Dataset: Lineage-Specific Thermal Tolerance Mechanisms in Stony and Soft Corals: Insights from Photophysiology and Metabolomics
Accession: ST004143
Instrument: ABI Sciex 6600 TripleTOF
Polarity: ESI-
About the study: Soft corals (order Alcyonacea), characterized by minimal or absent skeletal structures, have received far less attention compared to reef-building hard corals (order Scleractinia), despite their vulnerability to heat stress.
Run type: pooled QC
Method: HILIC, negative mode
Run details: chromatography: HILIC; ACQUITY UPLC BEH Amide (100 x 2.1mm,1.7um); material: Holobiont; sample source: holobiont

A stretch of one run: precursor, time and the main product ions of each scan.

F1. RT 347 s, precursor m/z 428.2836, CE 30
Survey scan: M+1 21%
(384.3029,999)
(313.2545,602)
(116.0693,366)
(145.0978,341)
(285.2175,287)
(129.0629,257)
(149.0754,138)
(87.0553,53)

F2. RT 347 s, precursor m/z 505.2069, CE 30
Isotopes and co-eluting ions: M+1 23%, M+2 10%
(505.2083,999)
(441.2027,415)

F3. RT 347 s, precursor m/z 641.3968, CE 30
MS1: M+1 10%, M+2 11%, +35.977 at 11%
(641.3826,999)
(641.3474,315)

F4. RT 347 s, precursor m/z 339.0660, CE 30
(176.0157,999)
(279.0443,629)
(279.0607,629)
(59.0148,289)

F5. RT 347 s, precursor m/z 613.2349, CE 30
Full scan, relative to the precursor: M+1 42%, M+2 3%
(586.2249,999)
(448.1833,146)

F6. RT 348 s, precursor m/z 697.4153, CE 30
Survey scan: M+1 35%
(697.4266,999)
(697.4107,444)
(697.2996,370)
(697.2885,148)
(697.3681,74)

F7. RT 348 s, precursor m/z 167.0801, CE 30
(120.9345,999)
(120.9454,666)

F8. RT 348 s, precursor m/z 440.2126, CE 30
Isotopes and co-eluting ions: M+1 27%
(243.0989,999)
(149.0749,902)
(110.0229,310)
(109.0725,154)

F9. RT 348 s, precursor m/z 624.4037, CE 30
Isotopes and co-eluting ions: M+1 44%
(624.3984,999)
(624.2744,182)
(624.4313,105)
(624.3311,19)

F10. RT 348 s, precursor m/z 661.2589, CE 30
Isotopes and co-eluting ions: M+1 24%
(661.2513,999)
(586.2344,135)
(629.2203,109)
(629.2373,78)
(617.2875,31)
(597.2759,30)

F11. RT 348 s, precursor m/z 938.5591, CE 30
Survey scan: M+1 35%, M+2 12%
(935.5690,999)

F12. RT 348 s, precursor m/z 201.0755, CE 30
(59.0140,999)

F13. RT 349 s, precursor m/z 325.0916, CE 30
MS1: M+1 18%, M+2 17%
(317.0572,999)
(80.9661,275)
(109.0808,213)
(149.0702,187)
(119.0603,111)

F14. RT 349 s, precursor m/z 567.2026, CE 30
(243.0942,999)
(496.2023,408)

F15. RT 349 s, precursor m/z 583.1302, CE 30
(317.0533,999)
(583.1349,465)
(500.9934,287)

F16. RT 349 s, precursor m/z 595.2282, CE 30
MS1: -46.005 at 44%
(595.2212,999)
(595.2542,428)

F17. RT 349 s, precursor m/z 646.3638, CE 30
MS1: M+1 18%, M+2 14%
(602.3385,999)
(646.3582,571)
(616.3726,139)

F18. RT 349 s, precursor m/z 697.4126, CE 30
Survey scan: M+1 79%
(697.4265,999)
(697.3308,654)
(697.3964,36)

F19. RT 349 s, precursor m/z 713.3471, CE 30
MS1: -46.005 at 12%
(713.3707,999)

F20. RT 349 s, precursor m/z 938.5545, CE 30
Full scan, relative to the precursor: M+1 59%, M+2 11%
(938.5711,999)
(938.5247,213)

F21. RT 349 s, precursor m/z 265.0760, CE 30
(96.9605,999)
(180.9428,173)
(59.0147,89)
(163.0476,66)
(147.0535,47)

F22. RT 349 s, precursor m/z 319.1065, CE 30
(227.0031,999)
(82.9601,194)
(166.9795,149)
(154.9808,122)
(225.0079,102)
(150.9840,96)
(208.9923,83)
(248.1131,83)
(147.0268,73)
(80.9646,70)

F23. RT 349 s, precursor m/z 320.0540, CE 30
(320.0524,999)
(228.0078,237)
(82.9612,95)
(80.9618,63)
(124.9742,59)
(170.0119,46)
(61.9893,34)
(154.9782,22)

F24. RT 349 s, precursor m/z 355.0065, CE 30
(59.0133,999)

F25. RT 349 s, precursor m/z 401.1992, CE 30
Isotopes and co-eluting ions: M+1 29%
(401.2031,999)
(145.0681,901)
(241.1117,645)
(319.0525,594)
(125.0244,465)
(59.0131,415)
(60.9938,130)
(228.1726,126)

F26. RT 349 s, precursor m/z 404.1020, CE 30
(61.9885,999)
(201.0968,369)
(330.1448,118)

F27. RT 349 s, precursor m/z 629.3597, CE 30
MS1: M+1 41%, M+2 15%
(629.3514,999)
(585.3372,376)
(585.3158,90)
(128.0361,42)

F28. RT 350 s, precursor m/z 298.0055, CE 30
(70.0323,999)

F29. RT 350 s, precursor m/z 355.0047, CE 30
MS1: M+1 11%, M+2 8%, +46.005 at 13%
(182.9956,999)
(122.9768,956)
(220.9503,366)
(59.0132,189)

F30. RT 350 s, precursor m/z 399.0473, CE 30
(317.0528,999)
(220.9534,115)
(225.0010,68)
(246.9698,63)
(182.9966,43)

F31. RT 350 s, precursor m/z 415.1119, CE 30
(317.0545,999)
(61.9897,153)
(244.9398,112)
(262.9487,93)
(250.9422,91)
(354.9914,81)
(210.9647,63)
(337.0094,53)

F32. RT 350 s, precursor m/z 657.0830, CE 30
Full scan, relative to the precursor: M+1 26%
(317.0524,999)
(613.2770,157)
(639.3046,134)

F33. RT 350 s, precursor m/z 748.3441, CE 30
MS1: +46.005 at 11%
(748.3531,999)
(748.3019,74)

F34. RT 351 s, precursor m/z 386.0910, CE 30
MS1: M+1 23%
(61.9885,999)

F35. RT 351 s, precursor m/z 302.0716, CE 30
(61.9883,999)

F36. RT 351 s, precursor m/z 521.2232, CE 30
(317.0400,999)

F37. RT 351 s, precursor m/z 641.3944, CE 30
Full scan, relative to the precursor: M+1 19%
(641.3919,999)
(597.2974,40)
(614.2919,25)
(328.1967,18)
(310.1912,12)

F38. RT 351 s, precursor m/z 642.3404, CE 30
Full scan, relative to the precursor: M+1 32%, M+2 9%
(642.3474,999)
(624.3269,28)
(527.3158,18)
(624.3476,15)
(314.1796,15)
(296.1717,5)

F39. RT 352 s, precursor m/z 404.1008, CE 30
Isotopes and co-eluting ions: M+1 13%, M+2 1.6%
(61.9885,999)

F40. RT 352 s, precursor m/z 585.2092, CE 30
(243.0953,999)
(149.0699,93)

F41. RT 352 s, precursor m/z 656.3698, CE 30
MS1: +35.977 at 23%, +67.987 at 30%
(638.3422,999)
(638.3652,500)

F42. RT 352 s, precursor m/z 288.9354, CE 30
(166.9467,999)
(188.9459,992)
(206.9351,593)
(100.9719,311)
(99.0172,308)
(71.0151,87)

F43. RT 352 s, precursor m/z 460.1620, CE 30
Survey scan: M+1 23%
(118.0499,999)

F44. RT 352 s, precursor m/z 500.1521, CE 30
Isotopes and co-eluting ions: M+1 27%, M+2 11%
(158.0443,999)
(223.1112,283)

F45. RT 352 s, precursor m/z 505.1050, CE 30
(341.1050,999)
(179.0554,869)
(363.0970,550)
(363.0730,275)
(141.0164,171)
(59.0138,166)

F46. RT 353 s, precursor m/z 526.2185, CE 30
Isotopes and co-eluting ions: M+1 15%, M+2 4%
(157.0952,999)
(485.8423,628)
(401.8830,381)
(157.1027,357)
(184.1030,129)

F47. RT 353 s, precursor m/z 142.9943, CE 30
(59.0145,999)
(60.9942,48)

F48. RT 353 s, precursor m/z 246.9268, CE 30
(59.0137,999)
(166.9458,85)
(206.9290,73)
(100.9693,56)

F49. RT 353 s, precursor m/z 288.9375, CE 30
(206.9318,999)
(188.9365,955)
(182.9171,696)
(166.9406,399)
(100.9746,388)
(138.9312,364)
(248.9720,325)
(244.8969,241)
(182.9258,209)
(166.9507,199)

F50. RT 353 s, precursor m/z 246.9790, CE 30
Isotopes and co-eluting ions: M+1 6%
(59.0146,999)

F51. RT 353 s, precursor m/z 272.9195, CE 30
(188.9379,999)

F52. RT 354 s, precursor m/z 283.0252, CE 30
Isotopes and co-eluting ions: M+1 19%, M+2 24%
(59.0144,999)
(201.0239,162)
(157.0317,131)
(157.0383,96)

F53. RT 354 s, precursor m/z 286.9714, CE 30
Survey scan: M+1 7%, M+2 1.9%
(59.0135,999)
(99.0073,72)
(141.0173,68)
(204.9745,50)

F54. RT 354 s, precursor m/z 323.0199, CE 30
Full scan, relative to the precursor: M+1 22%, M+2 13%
(158.9607,999)
(159.0122,676)
(59.0135,290)
(141.0164,196)
(114.9732,152)
(240.9579,146)
(159.0250,119)
(99.0089,117)
(141.0257,84)

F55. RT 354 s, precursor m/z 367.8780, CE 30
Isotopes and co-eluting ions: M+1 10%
(188.9370,999)
(294.9001,529)
(294.9236,340)
(285.9946,149)

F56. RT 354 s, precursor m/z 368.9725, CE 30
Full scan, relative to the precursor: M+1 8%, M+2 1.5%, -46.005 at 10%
(204.9684,999)
(141.0167,127)
(59.0145,114)
(186.9510,57)
(188.9383,49)

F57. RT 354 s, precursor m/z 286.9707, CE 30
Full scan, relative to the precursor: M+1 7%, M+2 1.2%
(59.0141,999)
(99.0048,103)
(204.9757,82)

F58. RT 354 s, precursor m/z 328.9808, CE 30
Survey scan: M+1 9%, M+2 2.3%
(141.0157,999)
(59.0140,546)
(164.9766,57)

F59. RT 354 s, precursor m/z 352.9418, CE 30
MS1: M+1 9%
(188.9382,999)
(270.9389,48)

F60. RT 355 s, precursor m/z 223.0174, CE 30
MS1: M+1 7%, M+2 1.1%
(59.0148,999)
